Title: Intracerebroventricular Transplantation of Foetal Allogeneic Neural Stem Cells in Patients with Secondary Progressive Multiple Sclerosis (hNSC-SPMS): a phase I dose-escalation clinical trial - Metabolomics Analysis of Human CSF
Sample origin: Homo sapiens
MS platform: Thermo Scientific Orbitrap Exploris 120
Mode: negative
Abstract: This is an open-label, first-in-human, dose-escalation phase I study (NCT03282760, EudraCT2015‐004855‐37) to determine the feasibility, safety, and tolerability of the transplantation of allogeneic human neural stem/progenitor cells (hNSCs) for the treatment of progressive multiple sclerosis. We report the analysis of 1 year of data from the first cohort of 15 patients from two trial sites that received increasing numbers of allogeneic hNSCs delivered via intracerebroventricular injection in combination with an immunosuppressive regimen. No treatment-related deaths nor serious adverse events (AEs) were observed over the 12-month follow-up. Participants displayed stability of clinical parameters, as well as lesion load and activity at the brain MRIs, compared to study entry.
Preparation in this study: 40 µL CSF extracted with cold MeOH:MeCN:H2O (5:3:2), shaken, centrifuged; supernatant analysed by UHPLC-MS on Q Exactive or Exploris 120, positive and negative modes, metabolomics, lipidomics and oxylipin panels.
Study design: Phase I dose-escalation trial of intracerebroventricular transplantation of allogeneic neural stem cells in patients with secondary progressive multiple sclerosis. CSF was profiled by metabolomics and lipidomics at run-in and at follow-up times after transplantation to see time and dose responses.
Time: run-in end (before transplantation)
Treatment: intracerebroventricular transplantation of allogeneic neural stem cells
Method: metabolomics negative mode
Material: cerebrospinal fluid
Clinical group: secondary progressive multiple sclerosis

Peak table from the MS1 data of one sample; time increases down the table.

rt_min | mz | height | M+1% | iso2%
0.63 | 228.9935 | 1.8e5 | - | -
0.63 | 248.0234 | 1.8e5 | - | -
0.63 | 125.9464 | 1.7e5 | - | -
0.63 | 355.0882 | 1.7e5 | - | -
0.63 | 290.0882 | 1.5e5 | - | -
0.63 | 330.4812 | 1.4e5 | - | -
0.63 | 423.0739 | 1.3e5 | - | -
0.63 | 355.9843 | 1.2e5 | - | -
0.63 | 245.1144 | 1.2e5 | - | -
0.64 | 171.0065 | 9.3e5 | - | -
0.64 | 142.9729 | 3.9e5 | - | -
0.64 | 571.1117 | 3.7e5 | - | -
0.64 | 573.1085 | 2.5e5 | 49 | -
0.64 | 259.0129 | 2.1e5 | - | -
0.64 | 337.0777 | 1.5e5 | - | -
0.64 | 695.9975 | 1.4e5 | - | -
0.64 | 153.8686 | 1.4e5 | - | -
0.64 | 515.9925 | 1.4e5 | - | -
0.64 | 462.9894 | 9.5e4 | - | -
0.64 | 147.0299 | 7.0e5 | - | -
0.64 | 140.9759 | 4.7e5 | - | -
0.64 | 149.0456 | 3.8e5 | - | -
0.64 | 296.0380 | 3.4e5 | - | -
0.64 | 72.9432 | 3.2e5 | - | -
0.64 | 499.0896 | 3.1e5 | 34 | -
0.64 | 837.3404 | 2.7e5 | - | -
0.64 | 365.2463 | 2.2e5 | - | -
0.64 | 694.6661 | 2.1e5 | - | -
0.64 | 783.0062 | 2.1e5 | - | -
0.64 | 836.0090 | 2.1e5 | - | -
0.64 | 840.0028 | 2.0e5 | - | -
0.64 | 89.9697 | 1.6e5 | - | -
0.64 | 839.3377 | 1.5e5 | - | -
0.64 | 123.9493 | 1.3e5 | - | -
0.64 | 98.9669 | 1.2e5 | - | -
0.64 | 254.0782 | 1.2e5 | - | -
0.64 | 646.1306 | 7.0e4 | - | -
0.64 | 840.9926 | 6.7e4 | - | -
0.65 | 105.0194 | 1.0e6 | - | -
0.65 | 70.9461 | 5.7e5 | - | -
0.65 | 167.8344 | 5.4e5 | - | -
0.65 | 309.1022 | 3.5e5 | - | -
0.65 | 170.8294 | 3.5e5 | - | -
0.65 | 87.9726 | 2.8e5 | - | -
0.65 | 193.9790 | 2.7e5 | - | -
0.65 | 82.9719 | 2.7e5 | - | -
0.65 | 193.0353 | 2.6e5 | - | -
0.65 | 174.0171 | 1.9e5 | - | -
0.65 | 353.0596 | 1.4e5 | - | -
0.65 | 632.2039 | 8.2e4 | - | -
0.65 | 148.8639 | 1.1e6 | - | -
0.65 | 126.9647 | 5.6e5 | - | -
0.65 | 159.8451 | 2.6e5 | - | -
0.65 | 160.8421 | 2.2e5 | - | -
0.65 | 180.8596 | 1.5e5 | - | -
0.65 | 498.0932 | 2.2e5 | - | -
0.66 | 332.7509 | 1.1e6 | - | -
0.66 | 768.4387 | 9.9e5 | - | -
0.66 | 108.9020 | 3.6e5 | - | -
0.67 | 124.9914 | 1.0e6 | - | -
0.67 | 378.8935 | 7.8e5 | - | -
0.67 | 110.8991 | 2.6e5 | - | -
0.67 | 120.0316 | 2.4e5 | - | -
0.67 | 205.0175 | 8.8e5 | - | -
0.67 | 320.9350 | 6.2e5 | - | -
0.67 | 128.0354 | 5.0e5 | - | -
0.68 | 252.9473 | 1.1e6 | - | -
0.68 | 485.0242 | 1.0e6 | - | -
0.68 | 336.9477 | 8.5e5 | - | -
0.68 | 418.9505 | 7.2e5 | - | -
0.68 | 389.0054 | 5.4e5 | - | -
0.68 | 500.9535 | 4.0e5 | - | -
0.68 | 663.0462 | 3.6e5 | - | -
0.68 | 648.9471 | 2.9e5 | - | -
0.68 | 262.9762 | 9.9e5 | - | -
0.68 | 177.0405 | 9.2e5 | - | -
0.68 | 309.0681 | 7.5e5 | - | -
0.68 | 567.0272 | 5.1e5 | - | -
0.68 | 73.0295 | 4.6e5 | - | -
0.68 | 200.0541 | 4.4e5 | - | -
0.68 | 186.0384 | 4.2e5 | - | -
0.68 | 459.0586 | 4.0e5 | - | -
0.68 | 125.0245 | 3.7e5 | - | -
0.68 | 298.1143 | 3.2e5 | - | -
0.68 | 576.9732 | 2.9e5 | - | -
0.68 | 83.0251 | 2.6e5 | - | -
0.68 | 389.0678 | 2.3e5 | - | -
0.68 | 98.0248 | 2.3e5 | - | -
0.69 | 261.0592 | 1.3e6 | - | -
0.69 | 508.9854 | 1.2e6 | - | -
0.69 | 212.0653 | 1.2e6 | - | -
0.69 | 130.0622 | 9.6e5 | - | -
0.69 | 783.0261 | 8.7e5 | - | -
0.69 | 391.0710 | 8.5e5 | - | -
0.69 | 590.9886 | 8.2e5 | - | -
0.69 | 198.0496 | 8.0e5 | - | -
0.69 | 325.1253 | 7.9e5 | - | -
0.69 | 672.9917 | 7.2e5 | - | -
0.69 | 797.0414 | 6.9e5 | - | -
0.69 | 485.0033 | 6.8e5 | - | -
0.69 | 769.0104 | 6.7e5 | - | -
0.69 | 388.9845 | 6.5e5 | - | -
0.69 | 307.0647 | 6.5e5 | - | -
0.69 | 320.9971 | 6.3e5 | - | -
0.69 | 470.9874 | 6.2e5 | - | -
0.69 | 197.0671 | 5.9e5 | - | -
0.69 | 865.0294 | 5.9e5 | - | -
0.69 | 85.0295 | 5.8e5 | - | -
0.69 | 403.0833 | 5.7e5 | - | -
0.69 | 552.9907 | 5.7e5 | - | -
0.69 | 567.0063 | 5.2e5 | - | -
0.69 | 118.0510 | 5.2e5 | - | -
0.69 | 211.0823 | 5.1e5 | - | -
0.69 | 473.0743 | 5.0e5 | - | -
0.69 | 555.0772 | 4.9e5 | - | -
0.69 | 879.0445 | 3.9e5 | - | -
0.69 | 306.9814 | 3.9e5 | - | -
0.69 | 343.0622 | 3.7e5 | - | -
0.69 | 634.9940 | 3.7e5 | - | -
0.69 | 541.0617 | 3.7e5 | - | -
0.69 | 235.0201 | 3.5e5 | - | -
0.69 | 494.9700 | 3.5e5 | - | -
0.69 | 538.9752 | 3.4e5 | - | -
0.69 | 731.0126 | 3.3e5 | - | -
0.69 | 637.0805 | 3.2e5 | - | -
0.69 | 170.0435 | 3.0e5 | - | -
0.69 | 623.0644 | 2.5e5 | - | -
0.69 | 139.0014 | 2.3e5 | - | -
0.69 | 88.0404 | 1.2e6 | - | -
0.69 | 154.0622 | 1.0e6 | - | -
0.69 | 403.0001 | 7.3e5 | - | -
0.69 | 888.9900 | 4.1e5 | - | -
0.69 | 121.0507 | 3.8e5 | - | -
0.69 | 754.9946 | 3.6e5 | - | -
0.69 | 792.9720 | 3.6e5 | - | -
0.69 | 649.0095 | 3.5e5 | - | -
0.69 | 903.0055 | 3.2e5 | - | -
0.69 | 456.9719 | 2.9e5 | - | -
0.70 | 297.1192 | 7.8e5 | - | -
0.70 | 807.9906 | 1.6e5 | - | -
0.70 | 659.0126 | 1.3e5 | - | -
0.70 | 199.0588 | 1.2e6 | - | -
0.70 | 296.1351 | 6.8e5 | - | -
0.70 | 334.0497 | 2.4e5 | - | -
0.70 | 197.0432 | 1.1e6 | - | -
0.70 | 205.0354 | 9.3e5 | - | -
0.70 | 165.0768 | 9.0e5 | - | -
0.70 | 111.0088 | 5.7e5 | - | -
0.70 | 710.9687 | 5.1e5 | - | -
0.70 | 183.0275 | 4.4e5 | - | -
0.70 | 245.0779 | 4.0e5 | - | -
0.70 | 696.9530 | 2.5e5 | - | -
0.70 | 171.1027 | 2.0e5 | - | -
0.71 | 724.9843 | 9.6e5 | - | -
0.71 | 143.0212 | 6.8e5 | - | -
0.71 | 806.9875 | 5.3e5 | - | -
0.71 | 821.0028 | 4.9e5 | - | -
0.71 | 302.9687 | 3.0e5 | - | -
0.71 | 553.0116 | 2.7e5 | - | -
0.71 | 750.9610 | 2.4e5 | - | -
0.71 | 778.9556 | 2.3e5 | - | -
0.71 | 167.0438 | 1.6e5 | - | -
0.71 | 464.9592 | 8.6e5 | - | -
0.71 | 164.0717 | 8.5e5 | - | -
0.71 | 480.9905 | 7.3e5 | - | -
0.71 | 628.9658 | 6.8e5 | - | -
0.71 | 577.0096 | 6.5e5 | - | -
0.71 | 152.9782 | 5.1e5 | - | -
0.71 | 562.9940 | 3.7e5 | - | -
0.71 | 384.9718 | 3.3e5 | - | -
0.71 | 658.9548 | 3.3e5 | - | -
0.71 | 466.9748 | 3.1e5 | - | -
0.71 | 614.9498 | 3.0e5 | - | -
0.71 | 695.9631 | 2.9e5 | - | -
0.71 | 649.9889 | 2.9e5 | - | -
0.71 | 532.9466 | 2.8e5 | - | -
0.71 | 402.9742 | 2.8e5 | - | -
0.71 | 667.9459 | 2.6e5 | - | -
0.71 | 567.9858 | 2.5e5 | - | -
0.71 | 647.9541 | 2.2e5 | - | -
0.71 | 741.9374 | 2.2e5 | - | -
0.71 | 731.0330 | 2.1e5 | - | -
0.71 | 860.9955 | 2.1e5 | - | -
0.71 | 789.9447 | 2.0e5 | - | -
0.71 | 673.0280 | 2.0e5 | - | -
0.71 | 874.9745 | 2.0e5 | - | -
0.71 | 388.9584 | 2.0e5 | - | -
0.71 | 846.9791 | 1.9e5 | - | -
0.71 | 507.1213 | 1.5e5 | - | -
0.72 | 398.9874 | 1.3e6 | - | -
0.72 | 738.9999 | 1.1e6 | - | -
0.72 | 591.0249 | 9.4e5 | 17 | -
0.72 | 682.9738 | 7.0e5 | - | -
0.72 | 654.9615 | 4.5e5 | - | -
0.72 | 613.9602 | 4.5e5 | - | -
0.72 | 778.9920 | 4.4e5 | - | -
0.72 | 661.9698 | 4.4e5 | - | -
0.72 | 926.9670 | 3.9e5 | - | -
0.72 | 668.9772 | 3.3e5 | - | -
0.72 | 816.9318 | 3.3e5 | - | -
0.72 | 246.0748 | 3.1e5 | - | -
0.72 | 130.9442 | 2.7e5 | - | -
0.72 | 635.0147 | 2.7e5 | - | -
0.72 | 587.9815 | 2.6e5 | - | -
0.72 | 618.9337 | 2.6e5 | - | -
0.72 | 628.9830 | 2.6e5 | - | -
0.72 | 546.9799 | 2.5e5 | - | -
0.72 | 585.9461 | 2.4e5 | - | -
0.72 | 702.9710 | 2.2e5 | - | -
0.72 | 743.9721 | 2.2e5 | - | -
0.72 | 562.9365 | 2.1e5 | - | -
0.72 | 606.9528 | 2.1e5 | - | -
0.72 | 356.9767 | 1.9e5 | - | -
0.72 | 709.9787 | 1.8e5 | - | -
0.72 | 620.9673 | 6.8e5 | - | -
0.72 | 428.0220 | 5.5e5 | 27 | -
0.72 | 884.9563 | 5.4e5 | - | -
0.72 | 586.9555 | 5.3e5 | - | -
0.72 | 234.9812 | 4.9e5 | - | -
0.72 | 912.9514 | 3.6e5 | - | -
0.72 | 898.9353 | 3.0e5 | - | -
0.72 | 129.0056 | 3.0e5 | - | -
0.72 | 768.9409 | 2.8e5 | - | -
0.72 | 320.9711 | 2.5e5 | - | -
0.72 | 368.9404 | 2.1e5 | - | -
0.72 | 659.9344 | 2.0e5 | - | -
0.72 | 221.0019 | 1.8e5 | - | -
0.73 | 762.9609 | 8.6e5 | 21 | -
0.73 | 382.9561 | 8.3e5 | - | -
0.73 | 303.0050 | 7.3e5 | - | -
0.73 | 830.9483 | 6.0e5 | - | -
0.73 | 764.9765 | 4.8e5 | 27 | -
0.73 | 625.9409 | 4.1e5 | - | -
0.73 | 652.9265 | 3.2e5 | - | -
0.73 | 952.9433 | 2.5e5 | - | -
0.73 | 450.9436 | 2.4e5 | - | -
0.73 | 698.9471 | 2.2e5 | - | -
0.73 | 658.9759 | 2.2e5 | - | -
0.73 | 688.9730 | 2.1e5 | - | -
0.73 | 856.9245 | 2.0e5 | - | -
0.73 | 692.9188 | 1.9e5 | - | -
0.73 | 679.9302 | 1.8e5 | - | -
0.73 | 580.9731 | 1.8e5 | - | -
0.73 | 774.9217 | 1.7e5 | - | -
0.73 | 306.9556 | 1.7e5 | - | -
0.73 | 610.9161 | 1.7e5 | - | -
0.73 | 822.9822 | 1.4e5 | - | -
0.73 | 871.9471 | 1.4e5 | - | -
0.73 | 600.9707 | 1.1e6 | 17 | -
0.73 | 546.9624 | 9.6e5 | - | -
0.73 | 385.0081 | 6.8e5 | - | -
0.73 | 586.9740 | 4.5e5 | - | -
0.73 | 288.9894 | 3.9e5 | - | -
0.73 | 494.9489 | 3.8e5 | - | -
0.73 | 787.9287 | 2.9e5 | - | -
0.73 | 801.9276 | 2.6e5 | - | -
0.73 | 767.9336 | 2.4e5 | - | -
0.73 | 697.9936 | 2.2e5 | - | -
0.73 | 808.9370 | 2.0e5 | - | -
0.73 | 452.9957 | 1.9e5 | - | -
0.73 | 641.4656 | 1.7e5 | - | -
0.74 | 614.9860 | 1.3e6 | - | -
0.74 | 599.9624 | 6.8e5 | - | -
0.74 | 75.0088 | 6.4e5 | - | -
0.74 | 640.9639 | 5.8e5 | - | -
0.74 | 606.9703 | 4.9e5 | - | -
0.74 | 633.9560 | 4.8e5 | - | -
0.74 | 545.9726 | 4.6e5 | - | -
0.74 | 681.9640 | 4.4e5 | - | -
0.74 | 693.9458 | 4.2e5 | - | -
0.74 | 592.9549 | 4.2e5 | - | -
0.74 | 714.9518 | 3.5e5 | 57 | -
0.74 | 467.0113 | 3.2e5 | - | -
0.74 | 755.9530 | 3.0e5 | - | -
0.74 | 936.9127 | 2.1e5 | - | -
0.74 | 490.9722 | 2.0e5 | - | -
0.74 | 544.9455 | 2.0e5 | - | -
0.74 | 587.9536 | 1.9e5 | - | -
0.74 | 803.9584 | 1.8e5 | - | -
0.74 | 347.0199 | 1.7e5 | - | -
0.74 | 886.9143 | 1.4e5 | - | -
0.74 | 837.9558 | 1.3e5 | - | -
0.74 | 611.9431 | 6.3e5 | - | -
0.74 | 504.9519 | 5.4e5 | - | -
0.74 | 370.9924 | 4.9e5 | - | -
0.74 | 664.9253 | 4.6e5 | - | -
0.74 | 788.9380 | 4.4e5 | - | -
0.74 | 504.9707 | 3.8e5 | - | -
0.74 | 734.9290 | 3.6e5 | - | -
0.74 | 637.9213 | 3.2e5 | 51 | -
0.74 | 517.9591 | 2.7e5 | - | -
0.74 | 734.9480 | 2.6e5 | - | -
0.74 | 674.4517 | 2.6e5 | 102 | -
0.74 | 565.9509 | 2.3e5 | - | -
0.74 | 922.8962 | 2.2e5 | - | -
0.74 | 813.9071 | 2.2e5 | - | -
0.74 | 966.9591 | 2.0e5 | - | -
0.74 | 827.9215 | 2.0e5 | - | -
0.74 | 572.9391 | 1.9e5 | - | -
0.74 | 820.9164 | 1.8e5 | - | -
0.74 | 626.9480 | 1.7e5 | - | -
0.74 | 510.9516 | 1.6e5 | - | -
0.74 | 559.4627 | 1.6e5 | - | -
0.74 | 414.9614 | 1.6e5 | - | -
0.74 | 667.4441 | 1.3e5 | - | -
0.74 | 538.9645 | 5.9e5 | - | -
0.74 | 550.9456 | 5.1e5 | - | -
0.74 | 844.9640 | 4.5e5 | - | -
0.74 | 332.0034 | 3.9e5 | - | -
0.74 | 497.9632 | 3.0e5 | - | -
0.74 | 796.9545 | 2.5e5 | - | -
0.74 | 600.4643 | 2.0e5 | - | -
0.74 | 597.9278 | 1.7e5 | - | -
0.74 | 640.4579 | 1.7e5 | - | -
0.75 | 894.9018 | 2.5e5 | - | -
0.75 | 778.9341 | 1.9e5 | - | -
0.75 | 559.9402 | 1.6e5 | - | -
0.75 | 748.9453 | 8.7e5 | 17 | -
0.75 | 558.9610 | 6.6e5 | - | -
0.75 | 91.0221 | 6.4e5 | - | -
0.75 | 673.9502 | 6.2e5 | - | -
0.75 | 264.0159 | 4.9e5 | - | -
0.75 | 647.9715 | 4.2e5 | - | -
0.75 | 870.9409 | 4.1e5 | - | -
0.75 | 572.9586 | 4.0e5 | 53 | -
0.75 | 760.9256 | 2.8e5 | - | -
0.75 | 722.9674 | 2.6e5 | - | -
0.75 | 878.8703 | 2.5e5 | - | -
0.75 | 606.9410 | 2.2e5 | - | -
0.75 | 791.8949 | 2.2e5 | - | -
0.75 | 655.9590 | 1.9e5 | - | -
0.75 | 572.9179 | 1.8e5 | - | -
0.75 | 873.8978 | 1.8e5 | - | -
0.75 | 842.8881 | 1.7e5 | - | -
0.75 | 713.9139 | 1.6e5 | - | -
0.75 | 594.9610 | 1.6e5 | - | -
0.75 | 849.9368 | 1.3e5 | - | -
0.76 | 666.9423 | 1.1e6 | - | -
0.76 | 696.9891 | 7.5e5 | - | -
0.76 | 786.9221 | 6.8e5 | - | -
0.76 | 720.9502 | 6.8e5 | 43 | -
0.76 | 639.9565 | 6.4e5 | - | -
0.76 | 802.9534 | 5.8e5 | - | -
0.76 | 360.9895 | 5.7e5 | - | -
0.76 | 685.9305 | 5.5e5 | - | -
0.76 | 627.9759 | 5.3e5 | 40 | -
0.76 | 706.9349 | 5.2e5 | - | -
0.76 | 868.9251 | 4.7e5 | - | -
0.76 | 557.9535 | 4.7e5 | - | -
0.76 | 686.9383 | 4.2e5 | - | -
0.76 | 744.9116 | 4.0e5 | 53 | -
0.76 | 428.9769 | 4.0e5 | - | -
0.76 | 630.9597 | 4.0e5 | - | -
0.76 | 551.9535 | 4.0e5 | - | -
0.76 | 524.9955 | 3.9e5 | - | -
0.76 | 810.8835 | 3.7e5 | - | -
0.76 | 697.9111 | 3.6e5 | 69 | -
0.76 | 569.9337 | 3.5e5 | - | -
0.76 | 603.9277 | 3.5e5 | 43 | -
0.76 | 705.9262 | 3.4e5 | - | -
0.76 | 662.9082 | 3.3e5 | - | -
0.76 | 346.9738 | 3.3e5 | - | -
0.76 | 671.9328 | 3.1e5 | - | -
0.76 | 746.9287 | 3.0e5 | - | -
0.76 | 728.8801 | 2.8e5 | - | -
0.76 | 733.9398 | 2.8e5 | - | -
0.76 | 892.8865 | 2.8e5 | - | -
0.76 | 533.9863 | 2.7e5 | - | -
0.76 | 799.9104 | 2.7e5 | - | -
0.76 | 529.9402 | 2.5e5 | - | -
0.76 | 594.9894 | 2.4e5 | - | -
0.76 | 660.9309 | 2.4e5 | - | -
0.76 | 654.9211 | 2.3e5 | - | -
0.76 | 615.9903 | 2.3e5 | - | -
0.76 | 712.9634 | 2.2e5 | - | -
0.76 | 741.9567 | 2.1e5 | - | -
0.76 | 660.4543 | 2.0e5 | - | -
0.76 | 592.4487 | 2.0e5 | - | -
0.76 | 452.9381 | 2.0e5 | - | -
0.76 | 621.4696 | 1.9e5 | - | -
0.76 | 802.8958 | 1.8e5 | - | -
0.76 | 850.8760 | 1.7e5 | - | -
0.76 | 727.4337 | 1.4e5 | - | -
0.76 | 794.9668 | 1.3e5 | - | -
0.76 | 638.9470 | 8.8e5 | - | -
0.76 | 591.9472 | 6.8e5 | - | -
0.76 | 579.9665 | 6.5e5 | 45 | -
0.76 | 565.9689 | 5.8e5 | - | -
0.76 | 726.9319 | 4.1e5 | 65 | -
0.76 | 826.9147 | 3.9e5 | - | -
0.76 | 524.9678 | 3.7e5 | - | -
0.76 | 645.9365 | 3.6e5 | - | -
0.76 | 531.9569 | 3.1e5 | - | -
0.76 | 561.9816 | 3.1e5 | - | -
0.76 | 582.9222 | 2.7e5 | - | -
0.76 | 476.9574 | 2.5e5 | - | -
0.76 | 566.9480 | 2.5e5 | - | -
0.76 | 739.9206 | 2.4e5 | - | -
0.76 | 278.9865 | 2.3e5 | - | -
0.76 | 648.8931 | 2.2e5 | - | -
